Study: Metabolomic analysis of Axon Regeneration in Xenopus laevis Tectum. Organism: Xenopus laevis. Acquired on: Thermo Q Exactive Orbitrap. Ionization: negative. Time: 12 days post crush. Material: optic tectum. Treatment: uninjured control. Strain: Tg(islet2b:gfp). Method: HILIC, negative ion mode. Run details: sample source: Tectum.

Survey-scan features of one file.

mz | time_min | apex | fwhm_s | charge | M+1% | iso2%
188.971 | 10.93 | 1.0e4 | 6 | - | - | -
128.959 | 10.93 | 1.0e4 | 6 | - | - | -
184.886 | 10.93 | 9.6e3 | 15 | - | - | -
134.865 | 10.99 | 2.0e4 | 10 | - | - | -
105.959 | 10.99 | 1.3e4 | 6 | - | - | -
105.018 | 11.00 | 3.4e4 | 3 | - | - | -
119.034 | 11.00 | 1.5e4 | 13 | - | - | -
92.006 | 11.00 | 1.1e4 | 4 | - | - | -
421.227 | 11.00 | 1.1e4 | 8 | - | - | -
160.841 | 11.02 | 1.0e5 | 4 | - | - | -
162.838 | 11.02 | 1.0e5 | 4 | - | - | -
134.864 | 11.02 | 2.3e4 | 6 | - | - | -
208.064 | 11.02 | 1.8e4 | 10 | 1 | 11 | 29
204.944 | 11.02 | 1.6e4 | 6 | - | - | -
127.000 | 11.02 | 1.2e4 | 8 | - | - | -
136.862 | 11.02 | 1.1e4 | 17 | - | - | -
112.985 | 11.07 | 1.7e5 | 4 | 1 | 2 | -
174.955 | 11.07 | 5.3e4 | 9 | 1 | 2 | -
172.087 | 11.07 | 4.6e4 | 8 | 1 | 11 | -
164.835 | 11.07 | 3.9e4 | 8 | - | - | -
188.971 | 11.07 | 1.6e4 | 7 | - | - | -
128.959 | 11.07 | 1.5e4 | 9 | - | - | -
248.961 | 11.07 | 1.3e4 | 7 | - | - | -
242.944 | 11.07 | 1.0e4 | 9 | - | - | -
91.002 | 11.13 | 2.3e5 | 3 | - | - | -
160.841 | 11.13 | 4.0e4 | 3 | - | - | -
190.928 | 11.14 | 3.5e4 | 13 | - | - | -
80.974 | 11.14 | 1.7e4 | 4 | - | - | -
91.002 | 11.21 | 1.2e5 | 4 | - | - | -
134.864 | 11.25 | 1.1e4 | 4 | - | - | -
91.002 | 11.32 | 1.0e5 | 3 | 1 | 5 | 3
160.841 | 11.34 | 8.4e4 | 3 | - | - | -
162.838 | 11.34 | 8.3e4 | 4 | - | - | -
190.928 | 11.34 | 5.1e4 | 4 | - | - | -
172.087 | 11.34 | 4.2e4 | 4 | 1 | 9 | -
170.870 | 11.34 | 3.1e4 | 4 | - | - | -
132.867 | 11.34 | 2.9e4 | 12 | - | - | -
164.835 | 11.34 | 2.5e4 | 4 | - | - | -
105.018 | 11.34 | 2.5e4 | 3 | - | - | -
204.944 | 11.34 | 2.4e4 | 4 | - | - | -
174.955 | 11.34 | 2.1e4 | 7 | - | - | -
80.974 | 11.34 | 2.1e4 | 3 | - | - | -
172.867 | 11.34 | 1.8e4 | 7 | - | - | -
180.972 | 11.34 | 1.6e4 | 4 | - | - | -
134.865 | 11.34 | 1.2e4 | 9 | - | - | -
208.064 | 11.34 | 1.2e4 | 12 | - | - | -
119.034 | 11.34 | 1.1e4 | 6 | - | - | -
421.227 | 11.34 | 1.1e4 | 5 | - | - | -
128.959 | 11.34 | 1.0e4 | 5 | - | - | -
248.961 | 11.34 | 9.3e3 | 7 | - | - | -
112.984 | 11.39 | 1.2e5 | 7 | - | - | -
134.864 | 11.39 | 2.1e4 | 10 | - | - | -
180.899 | 11.39 | 1.1e4 | 4 | - | - | -
160.841 | 11.60 | 1.2e5 | 4 | - | - | -
112.984 | 11.61 | 5.7e4 | 6 | - | - | -
197.807 | 11.61 | 4.6e4 | 3 | - | - | -
105.959 | 11.61 | 3.1e4 | 4 | - | - | -
134.864 | 11.63 | 7.6e4 | 5 | - | - | -
164.835 | 11.65 | 5.0e4 | 4 | 1 | 3 | -
82.953 | 11.67 | 1.7e4 | 5 | - | - | -
132.867 | 11.68 | 2.1e5 | 7 | - | - | -
91.002 | 11.68 | 2.0e5 | 4 | - | - | -
160.841 | 11.68 | 1.9e5 | 5 | 1 | 3 | -
134.864 | 11.68 | 1.4e5 | 8 | - | - | -
160.841 | 11.70 | 2.9e5 | 13 | 1 | 2 | 96
172.087 | 11.70 | 2.0e5 | 12 | 1 | 10 | -
112.984 | 11.70 | 1.9e5 | 10 | 1 | 2 | -
208.064 | 11.70 | 8.9e4 | 13 | 1 | 9 | 31
164.835 | 11.70 | 8.4e4 | 12 | - | - | -
134.865 | 11.70 | 8.3e4 | 7 | - | - | -
105.959 | 11.70 | 6.8e4 | 13 | - | - | -
136.862 | 11.70 | 5.8e4 | 10 | - | - | -
80.974 | 11.70 | 3.0e4 | 14 | - | - | -
235.084 | 11.70 | 2.6e4 | 15 | 1 | 13 | -
136.861 | 11.70 | 2.1e4 | 10 | - | - | -
155.873 | 11.70 | 2.0e4 | 6 | - | - | -
158.846 | 11.70 | 1.9e4 | 16 | - | - | -
218.093 | 11.70 | 1.5e4 | 10 | 1 | 15 | -
258.047 | 11.70 | 1.2e4 | 10 | - | - | -
138.859 | 11.70 | 1.0e4 | 8 | - | - | -
187.860 | 11.70 | 1.0e4 | 13 | - | - | -
158.990 | 11.70 | 9.8e3 | 9 | - | - | -
166.832 | 11.70 | 9.7e3 | 16 | 1 | 11 | -
286.081 | 11.72 | 3.3e4 | 14 | 1 | 18 | -
256.050 | 11.72 | 3.0e4 | 10 | - | - | -
244.985 | 11.72 | 1.2e4 | 13 | - | - | -
170.870 | 11.77 | 2.7e4 | 4 | - | - | -
180.973 | 11.77 | 2.2e4 | 4 | - | - | -
105.018 | 11.77 | 1.7e4 | 4 | - | - | -
180.899 | 11.77 | 1.5e4 | 4 | - | - | -
421.227 | 11.77 | 1.3e4 | 4 | - | - | -
248.961 | 11.77 | 1.3e4 | 4 | - | - | -
193.815 | 11.77 | 1.3e4 | 6 | - | - | -
128.959 | 11.77 | 1.1e4 | 9 | - | - | -
91.002 | 11.79 | 1.2e5 | 5 | - | - | -
197.807 | 11.81 | 2.3e5 | 12 | 1 | 3 | 49
195.810 | 11.81 | 1.8e5 | 12 | 1 | 2 | -
201.802 | 11.81 | 2.3e4 | 12 | - | - | -
160.841 | 11.86 | 1.4e5 | 7 | - | - | -
190.928 | 11.86 | 4.6e4 | 5 | - | - | -
105.018 | 11.86 | 3.4e4 | 3 | - | - | -
170.870 | 11.86 | 2.7e4 | 6 | - | - | -
204.944 | 11.86 | 2.5e4 | 5 | - | - | -
180.972 | 11.86 | 1.8e4 | 7 | - | - | -
172.867 | 11.86 | 1.6e4 | 10 | - | - | -
180.899 | 11.86 | 1.5e4 | 4 | - | - | -
92.006 | 11.86 | 1.2e4 | 4 | - | - | -
82.971 | 11.86 | 9.4e3 | 4 | - | - | -
174.955 | 11.88 | 1.8e4 | 6 | - | - | -
105.018 | 12.10 | 4.4e4 | 4 | - | - | -
80.974 | 12.10 | 2.9e4 | 4 | - | - | -
164.835 | 12.10 | 2.9e4 | 4 | - | - | -
170.870 | 12.10 | 1.4e4 | 7 | - | - | -
132.867 | 12.16 | 5.4e4 | 7 | - | - | -
197.807 | 12.17 | 2.7e5 | 13 | 1 | 2 | 49
193.815 | 12.17 | 1.3e4 | 13 | - | - | -
195.810 | 12.19 | 2.2e5 | 13 | - | - | -
134.864 | 12.19 | 4.8e4 | 9 | - | - | -
82.953 | 12.19 | 1.9e4 | 8 | - | - | -
112.984 | 12.21 | 7.6e4 | 10 | - | - | -
201.802 | 12.23 | 2.7e4 | 13 | - | - | -
172.087 | 12.24 | 1.4e5 | 7 | 1 | 12 | -
132.867 | 12.24 | 8.8e4 | 4 | - | - | -
208.064 | 12.24 | 8.1e4 | 8 | 1 | 11 | 34
256.050 | 12.24 | 6.2e4 | 5 | 1 | 14 | 33
134.865 | 12.24 | 5.2e4 | 7 | - | - | -
82.953 | 12.24 | 3.9e4 | 3 | - | - | -
286.081 | 12.24 | 3.5e4 | 7 | 1 | 9 | -
105.959 | 12.24 | 2.6e4 | 7 | - | - | -
235.084 | 12.24 | 2.4e4 | 7 | 1 | 10 | -
136.862 | 12.24 | 2.3e4 | 12 | - | - | -
155.873 | 12.24 | 2.1e4 | 6 | - | - | -
218.093 | 12.24 | 1.1e4 | 6 | - | - | -
164.835 | 12.30 | 1.6e5 | 5 | - | - | -
158.846 | 12.30 | 3.1e4 | 6 | - | - | -
208.934 | 12.30 | 1.6e4 | 7 | - | - | -
180.972 | 12.30 | 1.5e4 | 6 | - | - | -
112.984 | 12.37 | 1.5e4 | 4 | - | - | -
91.002 | 12.38 | 2.3e5 | 3 | - | - | -
197.807 | 12.40 | 3.6e5 | 20 | - | - | -
195.810 | 12.40 | 2.8e5 | 19 | - | - | -
208.064 | 12.40 | 1.8e5 | 19 | 1 | 10 | 32
256.050 | 12.40 | 1.4e5 | 19 | 1 | 12 | 32
82.953 | 12.40 | 8.8e4 | 10 | - | - | -
218.093 | 12.40 | 7.5e4 | 4 | - | - | -
235.084 | 12.40 | 7.2e4 | 19 | - | - | -
162.838 | 12.40 | 5.5e4 | 4 | - | - | -
84.950 | 12.40 | 2.9e4 | 13 | - | - | -
82.971 | 12.40 | 1.1e4 | 4 | - | - | -
386.075 | 12.40 | 1.0e4 | 16 | 1 | 16 | -
286.081 | 12.42 | 8.6e4 | 19 | - | - | -
193.815 | 12.42 | 2.1e4 | 4 | - | - | -
138.859 | 12.42 | 9.8e3 | 6 | - | - | -
199.805 | 12.43 | 1.8e5 | 20 | 1 | 3 | 22
214.135 | 12.43 | 2.7e4 | 18 | 1 | 14 | -
186.103 | 12.43 | 2.3e4 | 6 | - | - | -
255.822 | 12.43 | 1.5e4 | 19 | - | - | -
190.928 | 12.47 | 5.5e4 | 5 | - | - | -
173.084 | 12.47 | 1.1e4 | 10 | 1 | 11 | -
180.972 | 12.47 | 1.0e4 | 4 | - | - | -
132.867 | 12.49 | 1.9e5 | 15 | - | - | -
134.864 | 12.49 | 1.1e5 | 7 | - | - | -
134.865 | 12.49 | 7.5e4 | 17 | - | - | -
136.862 | 12.49 | 5.2e4 | 16 | - | - | -
158.990 | 12.49 | 1.9e4 | 9 | - | - | -
157.872 | 12.49 | 1.4e4 | 6 | - | - | -
112.984 | 12.50 | 3.1e5 | 8 | - | - | -
218.093 | 12.50 | 1.1e5 | 15 | 1 | 13 | -
200.119 | 12.50 | 2.1e4 | 18 | - | - | -
193.815 | 12.50 | 1.9e4 | 6 | - | - | -
136.861 | 12.50 | 1.8e4 | 16 | - | - | -
164.835 | 12.52 | 2.6e4 | 14 | - | - | -
158.990 | 12.56 | 1.9e4 | 4 | - | - | -
162.982 | 12.56 | 1.2e4 | 20 | - | - | -
82.971 | 12.57 | 2.4e4 | 12 | - | - | -
287.085 | 12.57 | 1.2e4 | 19 | - | - | -
344.979 | 12.57 | 1.1e4 | 20 | - | - | -
421.227 | 12.57 | 1.1e4 | 18 | 1 | 21 | -
112.984 | 12.59 | 3.7e5 | 7 | 1 | 2 | -
80.974 | 12.59 | 7.2e4 | 17 | - | - | -
157.872 | 12.59 | 1.3e4 | 8 | - | - | -
190.928 | 12.59 | 1.2e4 | 5 | - | - | -
381.160 | 12.59 | 1.1e4 | 19 | - | - | -
105.018 | 12.61 | 2.5e4 | 6 | - | - | -
160.841 | 12.63 | 1.5e5 | 9 | 1 | 3 | 95
187.860 | 12.63 | 1.5e4 | 10 | - | - | -
158.846 | 12.63 | 9.6e3 | 13 | - | - | -
82.971 | 12.64 | 2.7e4 | 3 | - | - | -
212.979 | 12.64 | 2.5e4 | 20 | - | - | -
158.990 | 12.64 | 2.2e4 | 5 | - | - | -
244.985 | 12.64 | 2.0e4 | 20 | - | - | -
193.815 | 12.64 | 1.5e4 | 7 | - | - | -
92.006 | 12.64 | 1.4e4 | 17 | - | - | -
257.819 | 12.64 | 1.4e4 | 19 | - | - | -
144.991 | 12.64 | 9.9e3 | 19 | - | - | -
82.953 | 12.66 | 1.1e5 | 5 | - | - | -
112.984 | 12.78 | 7.5e4 | 4 | - | - | -
82.953 | 12.78 | 2.6e4 | 4 | - | - | -
160.841 | 12.78 | 1.5e4 | 4 | - | - | -
208.064 | 12.82 | 2.1e5 | 5 | - | - | -
